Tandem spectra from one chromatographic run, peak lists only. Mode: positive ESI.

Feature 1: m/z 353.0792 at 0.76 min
207.0973/12
221.0589/13
254.1359/12
258.8547/13
262.1303/10
266.8664/11
266.9118/12
318.9901/11
339.1411/12
340.0569/15
341.0180/13
351.2080/25
351.2657/12
353.0791/100

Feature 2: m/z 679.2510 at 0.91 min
163.0784/7
243.1015/4
337.1032/51
337.1416/8
338.1075/14
339.1114/6
361.0228/4
365.1359/100
366.1375/20
366.2154/4
367.1407/7
469.0601/4
551.7872/4
679.2524/4

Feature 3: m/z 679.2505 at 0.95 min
149.0561/3
150.0796/3
243.0518/4
243.1026/4
337.1046/51
338.1129/9
363.7167/3
365.1352/100
366.1387/21

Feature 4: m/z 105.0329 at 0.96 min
104.1162/20
105.0324/100

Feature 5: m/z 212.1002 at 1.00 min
87.0431/6
105.0332/29
106.0376/5
149.0600/100
149.0904/5
150.0633/16
151.0346/6
151.0687/5
165.1615/5
167.0635/6
169.0493/5
192.9722/5
195.0614/6
212.0990/5

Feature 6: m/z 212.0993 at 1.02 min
105.0329/52
106.0363/10
108.0906/5
123.0480/5
125.0615/5
149.0604/100
150.0636/11
151.0367/7
171.1103/5
179.0957/5
185.9977/5
193.0799/7
195.1015/5
195.1221/7

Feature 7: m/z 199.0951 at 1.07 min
97.8566/28
138.0945/28
140.0684/24
141.0559/21
143.0579/24
154.0186/26
155.0689/23
165.0926/28
176.9702/21
177.9777/21
181.0862/30
182.0946/34
190.9617/22
199.0971/100

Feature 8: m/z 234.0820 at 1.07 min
115.1120/28
125.0961/30
146.9957/27
159.1074/22
160.9910/20
167.0677/29
173.0839/28
181.0884/22
190.1358/28
199.0962/65
201.1027/25
202.9845/27
232.1841/32
234.0788/100

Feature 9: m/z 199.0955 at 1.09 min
95.0477/29
109.0662/30
123.0943/31
135.0837/29
137.0919/29
152.0661/34
153.0916/42
163.1470/32
178.0305/33
181.0081/29
183.1056/31
183.1432/30
193.7794/31
199.0948/100

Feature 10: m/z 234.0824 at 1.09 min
95.0474/30
101.0610/34
127.0894/25
129.0984/27
141.0512/26
165.0900/33
173.0870/29
188.0965/37
193.1960/25
197.1365/31
201.1478/24
212.0557/29
223.0466/31
234.0838/100

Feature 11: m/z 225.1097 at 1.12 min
116.0672/33
125.1204/26
127.1135/40
149.1290/30
156.1101/33
167.0727/26
167.1073/38
173.1287/30
183.1027/34
207.0859/35
207.1374/35
212.9828/27
217.0753/39
225.1120/100

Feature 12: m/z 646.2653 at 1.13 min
105.0351/23
134.1058/20
136.8731/20
149.0590/100
150.0601/21
183.1108/20
283.1925/20
291.9329/16
315.1221/44
316.1302/23
332.1496/49
337.1051/38
425.2032/20
429.1308/19

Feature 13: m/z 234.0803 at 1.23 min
99.0399/54
100.0793/53
123.0435/48
125.1007/63
139.0737/47
141.0298/44
143.1101/62
175.1170/47
177.0134/46
177.1165/45
199.0977/53
207.0296/57
223.0465/44
234.0776/100

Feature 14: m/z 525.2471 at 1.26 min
174.8988/29
199.0641/28
215.1526/27
241.1005/26
259.0819/32
337.1073/40
339.0205/28
351.1020/28
365.1383/100
366.1410/48
367.1180/31
373.1450/27
429.1435/29
463.1123/31

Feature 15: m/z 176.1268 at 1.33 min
95.0415/34
97.0661/31
99.0790/33
115.0821/24
118.0480/41
125.0004/31
125.0960/58
129.0938/35
141.0921/100
142.0965/77
143.1072/50
146.9595/30
148.0120/27
159.1035/55

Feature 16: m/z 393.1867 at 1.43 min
132.1038/13
149.0586/10
166.0799/12
168.9614/10
183.0947/11
197.1308/10
225.1146/9
233.0786/100
233.1078/14
234.0817/22
235.0521/9
262.1111/10
310.9084/11
371.0934/10

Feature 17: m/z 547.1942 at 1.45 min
205.0971/5
233.0779/15
235.0884/5
273.1543/5
283.0724/4
299.0817/5
327.0034/4
337.1066/100
338.1108/21
339.1104/10
344.9427/4
447.1300/4
508.0154/4
527.0071/4

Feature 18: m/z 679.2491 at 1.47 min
140.8884/4
167.0728/5
301.1547/5
337.1058/54
337.1508/5
338.1096/20
351.0016/5
365.1364/100
365.2428/5
366.1420/22
367.1365/6
368.1548/4
427.0913/4
469.1035/4

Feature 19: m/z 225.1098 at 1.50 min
97.1049/33
99.0459/35
105.0354/30
125.0938/36
143.9579/34
148.0338/31
165.0542/32
179.1036/30
183.1027/32
190.1741/38
193.0964/30
206.0843/41
209.1499/49
225.1098/100

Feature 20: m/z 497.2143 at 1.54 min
150.0797/6
167.0736/6
170.0563/12
181.0707/7
185.0846/7
199.0642/7
204.0962/6
215.1060/6
251.0912/7
293.0924/6
296.1461/5
337.1039/100
338.1070/24
401.1168/8

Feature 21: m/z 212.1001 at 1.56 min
91.0521/6
105.0335/56
106.0419/7
115.0544/5
125.0538/5
149.0596/100
150.0644/13
151.0652/6
155.0689/4
169.0364/6
175.1460/5
193.0854/4
199.0726/5
209.0512/5

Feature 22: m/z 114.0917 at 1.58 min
111.1457/1
114.0915/100

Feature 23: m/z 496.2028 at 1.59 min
164.0521/7
185.0804/11
186.0860/9
217.0050/5
227.0873/6
232.0083/6
285.1562/6
317.1183/7
330.1378/6
337.1047/100
337.1539/7
338.1085/30
339.1012/9
365.1476/6

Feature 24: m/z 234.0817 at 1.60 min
109.0619/71
114.0522/79
126.0962/83
155.1058/99
158.1258/69
173.0502/100
178.0569/90
178.0834/87
199.1004/91
206.0715/80
210.0714/100
215.0252/79
216.0075/74
217.1055/94

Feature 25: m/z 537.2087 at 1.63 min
105.0289/16
135.0789/20
168.0220/19
225.1143/20
262.1108/17
265.1187/16
278.1802/16
309.1265/16
331.0917/18
333.7919/19
337.1061/100
337.1481/16
338.1071/64
345.9876/16

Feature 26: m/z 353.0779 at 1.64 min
99.0438/90
144.1391/67
151.0943/70
181.0818/82
183.0996/77
189.0899/97
195.0985/73
253.0475/82
265.0313/75
267.0903/66
273.1143/74
308.2010/63
313.0392/100
351.2132/66

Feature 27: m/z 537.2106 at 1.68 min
167.1037/9
174.1530/10
196.0968/10
218.1193/8
225.1104/16
226.1089/10
227.1255/10
237.0373/9
269.0695/8
337.1055/100
338.1057/25
339.1111/17
365.1334/8
366.1398/11

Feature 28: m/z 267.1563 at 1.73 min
95.0492/25
145.0522/23
164.9775/23
191.0027/32
221.1327/27
236.1473/23
245.0121/34
246.0172/23
248.0887/26
249.0595/22
249.1501/29
251.1066/26
253.0760/25
267.1591/100

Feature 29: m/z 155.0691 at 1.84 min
83.0815/53
95.0862/54
103.0582/49
105.0311/60
108.0864/46
109.1023/63
110.0711/80
111.0479/51
113.9632/44
137.0639/61
137.0989/56
139.0492/41
139.0736/70
155.0716/100

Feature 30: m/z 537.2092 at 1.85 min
150.0626/6
180.8209/6
185.1311/5
219.0509/6
225.1101/27
225.1504/6
226.1130/6
227.0813/7
267.0223/6
270.1399/6
337.0469/6
337.1050/100
338.1060/19
365.1406/10

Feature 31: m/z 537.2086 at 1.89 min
185.0824/9
213.0757/7
220.0670/7
223.0981/16
225.1106/20
225.1474/8
229.1138/8
281.0357/8
295.1411/9
315.0968/9
337.1046/100
338.1093/19
365.1334/9
424.1014/7

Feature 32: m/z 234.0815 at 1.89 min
107.0843/19
121.0714/24
153.0948/21
157.0853/20
161.0565/19
195.0681/28
210.1177/26
212.9306/23
217.1691/20
222.0501/19
223.1475/27
225.0877/21
229.9902/20
234.0844/100

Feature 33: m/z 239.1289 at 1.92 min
89.0632/26
98.9629/27
105.0344/55
135.1346/28
140.1084/27
163.0754/100
165.0900/27
167.0882/27
179.0717/27
181.0837/30
195.1182/27
205.1283/32
207.0488/29
218.0812/28

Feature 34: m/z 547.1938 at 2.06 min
97.0638/5
149.0975/5
167.1114/6
203.1374/5
233.0788/24
235.1254/6
241.0943/5
245.7962/5
291.1253/5
333.1027/5
337.1050/100
338.1087/27
344.1603/5
365.1377/6

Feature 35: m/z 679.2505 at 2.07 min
300.0862/3
334.2211/3
337.1054/37
338.1063/8
338.1662/3
364.1456/3
365.1355/100
366.1414/18
367.1393/5
383.1310/3
407.2070/4

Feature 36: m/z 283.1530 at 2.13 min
89.0145/18
95.0505/19
125.0405/20
126.0897/19
130.0919/19
133.0866/30
153.0900/18
167.0729/20
177.1156/33
181.0510/19
229.1170/19
242.0831/18
265.1385/30
283.1503/100

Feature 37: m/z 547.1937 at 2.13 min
142.1203/7
175.0777/7
202.0708/7
233.0802/18
234.0813/10
283.1176/8
331.1755/6
337.1043/100
337.1594/7
338.1071/30
365.1362/12
391.1236/7
395.3848/6
396.1361/7

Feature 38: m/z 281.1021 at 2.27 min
83.0580/54
113.0927/54
126.0897/51
127.0401/100
132.0970/50
160.0264/65
214.1101/61
218.0930/51
252.0750/54
263.1281/49
265.1742/60
272.8127/53
277.0745/92
281.0986/54

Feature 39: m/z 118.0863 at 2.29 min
98.9707/9
118.0867/100

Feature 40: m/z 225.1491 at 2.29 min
85.0297/67
123.1166/63
136.8453/42
149.0988/68
160.9909/49
167.0716/44
181.0818/49
191.1045/44
195.0646/70
202.0481/47
207.1401/100
208.1304/40
209.1138/40
225.1523/57

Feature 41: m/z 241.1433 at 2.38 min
97.0677/20
105.9867/19
106.0358/18
131.0868/18
136.9895/19
164.0598/20
181.0857/18
182.0982/19
197.1598/19
206.1145/18
207.1363/30
209.1133/18
223.1336/24
241.1413/100

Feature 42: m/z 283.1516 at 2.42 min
95.0879/11
137.0940/15
172.0618/13
191.1097/15
218.0896/12
240.1519/12
246.2291/11
249.1441/11
251.0950/12
259.0258/11
265.1427/24
267.1528/19
281.1495/18
283.1524/100

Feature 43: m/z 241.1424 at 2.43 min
95.0472/30
99.0418/25
105.0659/21
111.0441/21
121.0647/21
123.0800/20
177.9852/20
195.1123/24
207.1082/44
207.1371/45
223.0978/29
223.1336/35
225.1474/27
241.1411/100

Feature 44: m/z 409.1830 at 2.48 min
117.1555/9
136.0487/9
189.0872/10
193.1239/10
209.0763/20
210.0859/9
219.2067/9
247.0847/9
278.1610/48
285.0319/9
325.1902/10
391.1073/12
394.2506/9
409.1825/100

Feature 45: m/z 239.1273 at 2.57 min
105.0322/40
111.0770/28
123.0809/47
129.0983/28
135.0789/48
141.0888/30
161.1043/30
163.0753/65
181.0828/51
192.0673/30
195.1346/28
221.1120/29
223.1279/43
239.1243/100

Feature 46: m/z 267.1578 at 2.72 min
149.0927/6
159.0816/5
185.1252/4
187.0758/4
199.0754/5
204.0752/6
219.1027/7
221.0780/4
231.1230/5
249.1114/52
249.1441/9
250.1178/10
250.1454/5
267.1569/100

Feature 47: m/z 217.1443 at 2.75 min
96.0891/29
99.0263/31
107.0866/55
112.0846/34
137.0967/32
139.1089/31
174.0667/30
175.0771/34
181.0892/31
181.1234/42
183.1041/61
189.0928/45
199.0956/49
217.1463/100

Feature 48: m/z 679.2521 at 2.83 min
138.0666/8
151.0415/9
163.0760/9
323.1523/9
337.1046/57
338.1111/19
353.2019/9
365.1365/100
366.1396/21
367.1376/18
367.1750/10
368.1853/13
381.1900/9
383.2111/9

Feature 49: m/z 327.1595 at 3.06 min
97.0668/54
137.0919/58
145.1003/50
151.1091/57
181.0522/52
188.0910/49
199.1297/49
209.1162/51
241.0917/65
263.1057/67
291.1632/68
308.1646/47
310.6666/47
327.1565/100

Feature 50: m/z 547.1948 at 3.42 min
181.0505/3
209.1166/3
227.1281/6
233.0784/22
247.1228/3
337.1070/100
337.1599/3
338.1076/14
350.1520/3

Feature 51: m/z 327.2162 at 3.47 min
85.0646/74
118.0865/76
119.0865/87
123.0428/54
125.0956/85
133.1013/69
137.0966/48
139.0751/74
143.1056/46
187.1110/50
227.1653/76
291.1945/69
309.1668/100
327.2205/50

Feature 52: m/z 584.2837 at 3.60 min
119.0870/11
163.0778/16
171.1028/12
181.0517/23
184.0736/100
267.1524/18
337.1050/14
343.1021/14
567.3134/14
581.2898/13
581.3613/13
582.2865/11
582.3531/14
584.2861/51

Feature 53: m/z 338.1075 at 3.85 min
91.0535/18
101.0622/18
193.1105/19
205.8780/19
277.1409/19
282.1069/19
302.2046/21
310.0958/22
319.1870/19
320.1740/24
321.1731/23
321.1995/29
336.1823/41
338.1087/100

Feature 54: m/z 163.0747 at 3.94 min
84.9582/31
105.0323/100
121.9742/42
127.0893/32
138.8781/3
141.1880/13
144.0080/15
163.0728/61

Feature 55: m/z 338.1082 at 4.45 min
105.0372/10
129.0735/10
153.1194/11
155.1058/11
163.0784/9
178.1233/9
197.0778/10
236.0956/20
285.2167/10
318.0961/9
320.2304/11
321.2110/13
330.7160/12
338.1081/100

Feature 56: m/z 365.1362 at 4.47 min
136.0442/11
138.1039/10
147.1259/10
149.0951/10
167.0810/11
203.1290/11
221.1743/11
251.1668/10
283.1526/10
314.1978/10
346.2063/14
348.2361/10
363.2097/12
365.1360/100

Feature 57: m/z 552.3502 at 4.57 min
177.0545/38
184.0733/57
267.1530/42
290.2112/53
291.2100/52
295.1534/41
308.2223/38
335.1786/46
337.1090/32
345.1640/38
378.2423/36
549.2984/67
550.3102/33
552.3491/100

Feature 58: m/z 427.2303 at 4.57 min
99.0447/44
105.0329/36
147.0463/37
149.0589/85
159.0627/51
177.0508/37
183.0987/48
275.1277/76
297.7354/36
315.1603/37
393.2237/35
395.2758/48
411.2338/78
427.2318/100

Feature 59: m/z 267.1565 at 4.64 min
95.0884/31
107.0883/26
127.1138/26
133.0833/26
135.1171/51
186.9964/27
187.1421/27
199.1031/33
199.1284/28
229.0751/29
249.1856/27
251.1664/47
251.1980/27
267.1572/100

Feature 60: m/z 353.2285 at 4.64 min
85.0626/20
127.1116/16
154.1220/29
163.1569/17
197.0776/17
207.0943/17
221.1533/17
228.1277/17
243.0517/19
286.1638/21
335.2352/19
337.2002/18
351.2161/28
353.2301/100

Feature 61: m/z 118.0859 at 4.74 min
101.0581/16
118.0865/100

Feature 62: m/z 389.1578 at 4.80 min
95.0823/8
99.0816/11
143.1031/7
171.1000/10
171.1182/9
185.1123/7
189.1093/10
202.1019/9
235.1498/7
283.0289/8
369.2520/8
371.2813/8
387.2171/8
389.1586/100

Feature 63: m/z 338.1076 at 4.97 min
96.0870/14
105.0311/14
109.0641/15
121.1043/20
180.1400/15
224.7510/15
227.0725/13
232.0569/13
232.1962/14
279.1396/15
291.1864/23
319.2502/15
336.2264/20
338.1050/100

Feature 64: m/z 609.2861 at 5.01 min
91.0544/9
189.1112/9
209.0785/12
209.1191/8
227.1306/8
267.1570/7
279.2319/7
337.1062/9
365.1392/7
423.1987/12
436.2031/7
589.3230/7
607.3076/10
609.2900/100

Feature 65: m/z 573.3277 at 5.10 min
125.0945/21
143.1062/15
227.1290/26
245.1388/15
261.1103/47
335.2183/15
337.1061/100
338.1093/29
365.1375/39
366.1353/15
413.2153/34
414.2168/23
537.3673/16
555.3176/36

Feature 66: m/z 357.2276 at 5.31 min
84.0774/14
88.0737/17
105.0338/20
149.0927/35
163.0770/100
171.0986/24
182.0983/15
211.0641/14
221.1478/15
321.2880/14
341.1983/15
343.2051/18
355.2487/15
357.2239/45

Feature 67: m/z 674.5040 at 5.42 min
163.0751/30
175.1172/31
227.1267/66
257.1555/27
331.1914/32
335.2116/27
337.1019/100
343.1553/45
361.2306/37
365.1360/41
415.2393/25
657.4694/36
672.3925/30
674.5020/91

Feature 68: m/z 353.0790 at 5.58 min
87.0488/38
91.0516/45
99.0559/42
99.0796/41
133.0813/40
147.1187/41
237.1783/39
262.2401/41
263.2337/39
311.1225/39
312.1542/44
335.1850/41
351.2084/43
353.0776/100

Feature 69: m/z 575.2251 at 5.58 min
95.0843/5
97.1030/6
171.1032/8
227.1277/5
228.1334/5
261.1104/49
337.1053/100
338.1094/13
365.1400/6
369.2214/6
385.2231/5
541.3309/5
555.3314/5
557.3393/6

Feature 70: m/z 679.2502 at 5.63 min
223.1327/4
337.1051/32
337.1465/4
338.1111/17
365.1353/100
365.1795/5
365.2788/4
365.2892/4
366.1401/22
367.1385/8
367.2457/6
481.3611/4
659.4571/5
677.4368/4

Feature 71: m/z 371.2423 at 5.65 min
107.0835/32
109.1016/48
117.0611/34
125.0562/32
125.0961/44
149.0602/79
189.0876/38
189.1159/45
227.1266/41
232.0995/34
336.2924/36
353.2697/47
354.1895/33
371.2418/100

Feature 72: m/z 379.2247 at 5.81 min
175.0157/100
176.0232/21
193.0253/38
199.1318/9
218.1413/9
249.0908/41
250.0925/13
251.2144/10
305.1534/41
323.1609/21
324.1605/10
325.1659/13
337.1278/9
379.2246/77

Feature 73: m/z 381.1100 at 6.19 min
87.0431/17
96.0889/15
111.1184/13
117.0953/13
123.1159/14
131.0799/12
147.1185/10
208.1772/10
226.1656/11
257.2644/13
266.2530/10
352.1902/11
379.3198/12
381.1125/100

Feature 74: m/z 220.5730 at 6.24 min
105.0332/92
119.0567/32
156.0135/40
160.9860/28
161.0970/33
162.1230/28
163.0747/36
163.1090/29
176.0795/35
197.0103/78
201.0098/44
209.0639/100
215.0239/34
218.0754/28

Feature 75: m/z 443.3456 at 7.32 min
121.1008/35
151.1727/33
155.1259/35
187.1490/44
191.1404/37
271.1637/35
315.0954/45
389.1729/39
397.3454/41
411.3571/44
425.3445/76
427.3197/100
428.3220/45
428.3602/39

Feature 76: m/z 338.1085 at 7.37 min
85.0999/4
109.0994/4
117.0911/6
127.1118/6
191.1843/5
209.0674/5
281.7628/4
303.2729/5
305.2493/5
319.1878/4
319.2282/4
326.2704/5
336.1805/5
338.1075/100

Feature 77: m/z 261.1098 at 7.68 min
99.1190/13
131.0548/12
133.9746/11
137.8282/14
151.1090/9
173.0763/10
175.1826/9
184.1002/9
184.1106/12
225.1490/10
225.1770/9
227.1620/12
242.8101/11
261.1082/100

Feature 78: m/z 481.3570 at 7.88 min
95.0855/18
97.1020/13
113.1373/13
125.0957/27
133.0842/32
160.9686/12
171.0999/18
435.3674/12
447.3754/15
465.3779/33
467.3763/15
479.3356/27
479.3432/14
481.3580/100

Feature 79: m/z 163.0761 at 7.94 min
105.0320/100
106.0359/21
117.9618/30
145.0669/14
147.0850/21
163.0732/99

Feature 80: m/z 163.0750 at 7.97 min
98.1026/17
105.0331/32
121.0474/18
137.0664/8
146.0598/21
163.0734/100

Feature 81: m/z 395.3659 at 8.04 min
81.0718/29
133.1026/24
162.1383/23
163.1524/23
195.1248/60
201.1678/27
213.1699/23
275.2876/27
283.0627/27
338.7101/22
349.2984/24
377.3239/59
393.3550/24
395.3689/100

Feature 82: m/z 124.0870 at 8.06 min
123.0914/7
123.1155/7
124.0383/13
124.0867/100
124.1466/2

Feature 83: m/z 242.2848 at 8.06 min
85.1032/14
112.0826/19
113.1373/20
143.0843/13
163.1093/10
163.1499/2
167.1425/12
194.9548/10
202.9962/11
242.2863/100

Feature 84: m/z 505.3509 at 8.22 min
91.0574/10
99.0449/14
109.0994/9
167.1118/9
193.1523/9
226.1395/9
236.1299/9
243.1598/9
277.1744/9
445.4135/10
503.2535/11
503.3381/20
503.3788/12
505.3522/100

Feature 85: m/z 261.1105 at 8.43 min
117.9594/3
152.1125/11
160.0791/8
183.1054/10
195.1347/7
209.1477/6
216.1098/10
225.1486/8
227.0243/6
230.0655/3
232.0264/11
242.7761/7
243.1851/8
261.1102/100

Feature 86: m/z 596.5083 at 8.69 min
95.0853/31
133.0838/93
175.1330/30
177.1161/28
194.7797/33
210.1093/33
283.1527/39
324.2988/28
336.2230/28
423.3619/48
501.2593/33
581.3574/31
593.3961/66
596.5101/100

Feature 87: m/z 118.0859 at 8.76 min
115.9689/20
118.0867/100

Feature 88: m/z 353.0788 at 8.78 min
82.9457/25
155.1061/32
157.1030/23
171.1001/25
235.1347/24
261.1693/26
284.8177/25
287.9967/34
323.8944/26
333.1828/28
337.2700/25
351.1507/25
351.2163/100
353.0781/52

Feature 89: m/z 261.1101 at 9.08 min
109.0641/9
139.0750/5
154.0853/8
175.0882/4
176.0944/6
179.1010/5
203.0496/7
220.1763/6
221.7749/5
225.1472/12
226.1478/5
227.1667/5
258.7333/6
261.1113/100

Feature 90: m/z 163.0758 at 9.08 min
75.9469/21
105.0316/51
116.9642/12
146.0501/29
163.0737/100

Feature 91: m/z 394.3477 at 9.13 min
175.1226/6
200.9790/5
224.1438/5
236.2396/5
322.2459/9
322.2714/5
323.2552/7
324.2669/9
337.8436/7
338.0994/6
354.1261/5
377.3293/16
377.3930/5
394.3469/100

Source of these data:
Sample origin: Homo sapiens
Acquired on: maXis
Preparation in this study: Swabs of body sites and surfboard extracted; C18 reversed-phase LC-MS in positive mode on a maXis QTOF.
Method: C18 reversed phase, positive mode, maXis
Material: skin swab: Nose
Dataset: Surferbiome Ireland
